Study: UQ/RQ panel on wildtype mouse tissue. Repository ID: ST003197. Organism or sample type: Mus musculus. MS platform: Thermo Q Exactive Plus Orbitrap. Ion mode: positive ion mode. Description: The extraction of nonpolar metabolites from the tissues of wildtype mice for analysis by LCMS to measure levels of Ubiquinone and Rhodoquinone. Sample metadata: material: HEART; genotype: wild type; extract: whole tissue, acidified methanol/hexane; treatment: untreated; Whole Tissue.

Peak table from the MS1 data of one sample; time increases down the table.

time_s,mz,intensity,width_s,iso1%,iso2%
562,918.708,2.0e4,46,-,-
562,871.723,1.9e4,2,-,-
562,915.706,1.9e4,4,45,-
562,882.668,1.8e4,6,-,-
562,775.574,1.8e4,12,-,-
562,699.410,1.4e4,3,-,-
562,846.623,1.4e4,6,-,-
562,843.681,1.2e4,6,-,-
563,936.718,2.6e4,21,-,-
563,619.436,1.4e4,1,-,-
563,811.567,1.3e4,5,-,-
563,837.583,1.1e4,1,-,-
563,688.525,1.9e4,26,54,51
563,647.465,1.3e4,3,-,-
563,949.658,1.5e4,11,-,-
563,880.615,1.3e4,1,-,-
563,767.533,1.2e4,5,-,-
563,759.576,1.1e4,1,-,-
564,693.474,1.4e4,2,-,-
564,723.514,2.1e4,7,-,-
564,726.467,1.1e4,16,-,-
564,889.647,1.4e4,1,-,-
564,929.700,1.3e4,4,-,-
564,830.641,1.1e4,1,-,-
564,803.598,1.1e4,9,-,-
564,819.599,1.5e4,5,-,-
564,837.573,1.3e4,1,-,-
564,951.687,1.6e4,4,54,-
564,842.670,1.2e4,3,-,-
564,901.696,1.1e4,4,-,-
564,928.722,1.5e4,6,-,-
564,619.429,1.4e4,2,-,-
565,727.460,1.2e4,2,-,-
565,638.604,1.4e4,3,-,-
565,753.502,1.4e4,2,-,-
565,707.489,1.4e4,4,-,-
565,934.713,1.8e4,1,-,-
565,788.897,1.6e4,19,-,-
565,925.754,1.5e4,1,-,-
565,887.702,1.5e4,1,-,-
565,810.553,1.4e4,4,-,-
565,793.578,1.4e4,3,-,-
565,730.564,1.4e4,44,-,-
565,836.582,1.4e4,1,-,-
565,856.653,1.3e4,3,-,-
565,792.567,1.3e4,5,-,-
565,686.395,2.1e4,1,-,-
565,647.472,1.6e4,14,-,-
565,639.421,1.3e4,1,-,-
565,776.575,1.3e4,30,-,-
565,820.600,1.2e4,8,-,-
565,941.732,1.5e4,4,-,-
565,757.464,1.4e4,7,-,-
565,839.661,1.3e4,1,-,-
565,633.452,1.3e4,7,-,-
566,914.736,1.9e4,21,-,-
566,855.648,1.1e4,2,-,-
566,731.558,1.1e4,1,-,-
566,686.409,2.9e4,7,-,-
566,605.532,1.8e4,21,-,-
566,813.615,1.5e4,2,-,-
566,967.677,1.5e4,3,-,-
566,926.710,1.5e4,3,-,-
566,837.583,1.4e4,4,-,-
566,699.409,1.3e4,2,-,-
566,702.535,1.2e4,4,-,-
566,887.712,1.8e4,4,-,-
566,611.356,1.6e4,29,-,-
566,838.624,1.1e4,2,-,-
566,967.660,1.3e4,2,-,-
566,864.632,1.1e4,4,-,-
566,693.461,1.7e4,2,-,-
566,940.743,1.3e4,3,-,-
567,707.480,1.2e4,2,-,-
567,906.645,1.1e4,5,-,-
567,841.682,1.7e4,7,-,-
567,865.693,1.6e4,1,-,-
567,751.525,1.5e4,9,-,-
567,945.726,1.4e4,3,-,-
567,929.718,1.4e4,1,-,-
567,787.593,1.3e4,9,-,-
567,872.730,1.3e4,19,-,-
567,799.590,1.2e4,3,-,-
567,704.517,1.1e4,12,-,-
567,639.410,1.1e4,3,-,-
567,819.597,1.8e4,6,-,-
567,857.664,1.7e4,23,-,-
567,915.722,1.5e4,1,-,-
567,879.598,2.4e4,12,-,-
567,938.731,2.1e4,20,-,-
567,905.634,1.9e4,5,-,-
567,918.715,1.7e4,2,-,-
567,862.605,1.4e4,19,-,-
567,799.583,1.4e4,5,-,-
567,855.633,1.1e4,1,-,-
567,865.678,1.6e4,5,-,-
567,859.693,1.3e4,1,-,-
568,917.701,2.7e4,1,-,-
568,632.647,2.1e4,7,-,-
568,899.745,1.9e4,4,-,-
